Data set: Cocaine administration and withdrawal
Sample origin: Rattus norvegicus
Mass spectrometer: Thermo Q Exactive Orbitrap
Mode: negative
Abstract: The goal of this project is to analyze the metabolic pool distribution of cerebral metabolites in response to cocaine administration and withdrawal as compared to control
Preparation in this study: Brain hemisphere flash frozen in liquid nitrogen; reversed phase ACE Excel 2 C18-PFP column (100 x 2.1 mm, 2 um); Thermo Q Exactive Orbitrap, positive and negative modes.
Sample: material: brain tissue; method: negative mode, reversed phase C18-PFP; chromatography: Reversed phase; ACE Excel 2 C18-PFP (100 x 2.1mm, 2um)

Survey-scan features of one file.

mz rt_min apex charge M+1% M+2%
959.9 5.87 1.5e4 - - -
892.6 5.87 1.5e4 - - -
683.2 5.87 1.3e4 - - -
623.0 5.88 4.3e4 1 61 -
356.3 5.88 3.5e4 - - -
904.3 5.88 3.3e4 - - -
901.4 5.88 3.1e4 - - -
888.3 5.88 2.6e4 - - -
609.0 5.88 2.5e4 - - -
643.0 5.88 1.7e4 - - -
952.3 5.88 1.7e4 1 81 -
808.5 5.88 1.5e4 - - -
728.7 5.88 1.5e4 - - -
945.1 5.88 1.4e4 - - -
810.6 5.88 1.3e4 1 80 -
757.5 5.88 1.1e4 - - -
524.3 5.88 1.1e4 - - -
704.7 5.88 1.1e4 - - -
758.0 5.88 1.1e4 - - -
757.0 5.88 1.1e4 - - -
451.5 5.88 1.0e4 - - -
587.9 5.88 9.2e3 - - -
714.0 5.88 9.1e3 - - -
669.7 5.88 8.3e3 - - -
219.2 5.88 7.6e3 - - -
968.5 5.88 6.7e3 - - -
623.8 5.89 3.4e4 - - -
914.4 5.89 2.6e4 - - -
622.0 5.89 2.1e4 - - -
656.5 5.89 2.1e4 - - -
492.2 5.89 1.5e4 - - -
747.4 5.89 1.4e4 - - -
474.1 5.89 1.3e4 - - -
775.7 5.89 1.3e4 1 57 -
947.8 5.89 1.2e4 - - -
906.6 5.89 1.2e4 - - -
644.7 5.89 1.1e4 - - -
752.0 5.89 1.1e4 - - -
848.5 5.89 1.1e4 - - -
668.4 5.89 1.1e4 - - -
628.4 5.89 9.7e3 - - -
520.4 5.89 8.7e3 - - -
912.9 5.89 2.4e4 - - -
890.5 5.89 2.3e4 - - -
636.7 5.89 2.0e4 - - -
954.2 5.89 1.9e4 - - -
550.6 5.89 1.8e4 - - -
265.2 5.89 1.6e4 - - -
715.5 5.89 1.3e4 - - -
360.4 5.89 1.2e4 - - -
921.8 5.89 1.2e4 - - -
956.0 5.89 1.2e4 - - -
985.8 5.89 1.1e4 - - -
973.6 5.89 1.1e4 - - -
712.5 5.89 1.0e4 - - -
963.2 5.89 9.0e3 - - -
384.5 5.89 7.9e3 - - -
902.4 5.90 3.5e4 - - -
606.2 5.90 3.4e4 1 44 -
354.8 5.90 2.2e4 - - -
879.5 5.90 1.4e4 - - -
935.6 5.90 1.4e4 - - -
610.1 5.90 1.2e4 - - -
999.6 5.90 1.1e4 - - -
946.9 5.90 1.1e4 - - -
983.4 5.90 1.0e4 - - -
640.1 5.90 9.4e3 - - -
698.1 5.90 9.2e3 - - -
843.9 5.90 8.8e3 - - -
593.6 5.90 6.6e3 - - -
602.1 5.90 6.5e3 - - -
819.6 5.90 6.3e3 - - -
655.3 5.91 5.1e4 - - -
674.7 5.91 4.3e4 - - -
631.5 5.91 4.0e4 - - -
325.2 5.91 2.7e4 - - -
620.0 5.91 2.4e4 1 40 -
694.6 5.91 1.8e4 - - -
669.1 5.91 1.5e4 - - -
846.7 5.91 1.5e4 - - -
968.0 5.91 1.4e4 - - -
921.4 5.91 1.2e4 - - -
915.1 5.91 1.2e4 - - -
957.4 5.91 1.2e4 - - -
792.5 5.91 1.2e4 - - -
835.7 5.91 1.1e4 - - -
501.0 5.91 1.1e4 - - -
801.6 5.91 1.1e4 - - -
551.5 5.91 1.1e4 1 55 -
971.6 5.91 1.1e4 1 68 -
487.3 5.91 1.0e4 - - -
611.3 5.91 8.5e3 - - -
840.3 5.91 8.4e3 - - -
546.6 5.91 8.1e3 - - -
755.7 5.91 7.4e3 - - -
891.2 5.91 4.6e4 1 45 -
833.6 5.91 3.5e4 - - -
462.4 5.91 2.4e4 - - -
435.3 5.91 1.7e4 - - -
777.3 5.91 1.5e4 - - -
580.5 5.91 1.4e4 - - -
691.5 5.91 1.4e4 - - -
680.6 5.91 1.4e4 - - -
642.1 5.91 1.3e4 - - -
828.9 5.91 1.1e4 - - -
135.0 5.91 1.1e4 - - -
369.7 5.92 5.2e4 - - -
687.7 5.92 2.3e4 - - -
581.6 5.92 2.2e4 - - -
375.2 5.92 1.9e4 - - -
519.5 5.92 1.8e4 - - -
788.5 5.92 1.8e4 - - -
667.4 5.92 1.7e4 - - -
657.4 5.92 1.5e4 - - -
795.3 5.92 1.4e4 - - -
771.8 5.92 1.3e4 - - -
852.8 5.92 1.3e4 - - -
287.3 5.92 1.2e4 - - -
678.3 5.92 1.1e4 - - -
749.7 5.92 1.0e4 - - -
944.4 5.92 9.2e3 - - -
249.2 5.92 9.1e3 - - -
549.6 5.92 7.1e3 - - -
517.5 5.93 4.0e4 - - -
378.1 5.93 2.9e4 - - -
900.8 5.93 2.6e4 - - -
913.4 5.93 2.0e4 - - -
773.5 5.93 1.9e4 - - -
475.4 5.93 1.8e4 - - -
666.7 5.93 1.8e4 - - -
882.8 5.93 1.5e4 - - -
693.8 5.93 1.4e4 - - -
716.6 5.93 1.3e4 - - -
879.2 5.93 1.3e4 - - -
671.1 5.93 1.3e4 - - -
558.4 5.93 1.3e4 - - -
705.7 5.93 1.2e4 - - -
955.2 5.93 1.2e4 - - -
978.0 5.93 1.0e4 - - -
918.6 5.93 8.2e3 - - -
407.2 5.93 8.2e3 - - -
578.6 5.93 7.1e3 - - -
851.1 5.93 6.8e3 - - -
633.9 5.93 4.7e4 - - -
718.6 5.93 3.8e4 1 56 -
831.1 5.93 3.4e4 - - -
603.7 5.93 2.6e4 - - -
298.5 5.93 9.9e3 - - -
707.2 5.93 8.5e3 - - -
228.5 5.93 8.2e3 - - -
449.5 5.93 7.8e3 - - -
477.8 5.93 7.6e3 - - -
746.7 5.93 6.5e3 - - -
832.6 5.94 5.2e4 - - -
863.2 5.94 3.2e4 - - -
675.7 5.94 3.2e4 - - -
606.9 5.94 1.8e4 - - -
530.3 5.94 1.6e4 - - -
922.7 5.94 1.4e4 - - -
429.0 5.94 1.1e4 - - -
947.5 5.94 1.1e4 1 74 -
500.0 5.94 1.1e4 - - -
643.3 5.94 9.2e3 - - -
984.3 5.94 9.0e3 - - -
161.1 5.94 7.1e3 - - -
934.3 5.94 6.1e3 - - -
789.5 5.95 4.3e4 - - -
359.3 5.95 4.1e4 - - -
639.9 5.95 3.6e4 - - -
920.6 5.95 1.9e4 - - -
681.4 5.95 1.7e4 - - -
297.3 5.95 1.7e4 - - -
607.6 5.95 1.6e4 - - -
576.7 5.95 1.6e4 - - -
970.6 5.95 1.4e4 - - -
323.3 5.95 1.2e4 - - -
474.6 5.95 1.2e4 - - -
644.3 5.95 1.2e4 - - -
702.6 5.95 1.1e4 - - -
315.2 5.95 1.1e4 - - -
961.3 5.95 9.8e3 - - -
229.0 5.95 9.8e3 - - -
531.7 5.95 9.2e3 - - -
652.4 5.95 8.6e3 - - -
573.2 5.95 8.3e3 - - -
839.6 5.95 7.4e3 - - -
386.9 5.95 7.2e3 - - -
795.9 5.95 6.6e3 - - -
958.1 5.95 6.2e3 - - -
401.2 5.95 5.1e4 - - -
341.2 5.95 4.9e4 - - -
241.2 5.95 4.7e4 1 16 -
684.8 5.95 3.9e4 1 41 -
862.6 5.95 3.6e4 - - -
541.9 5.95 2.2e4 1 47 -
577.7 5.95 2.1e4 - - -
695.3 5.95 1.9e4 - - -
677.5 5.95 1.8e4 1 57 -
399.7 5.95 1.6e4 - - -
627.4 5.95 1.5e4 - - -
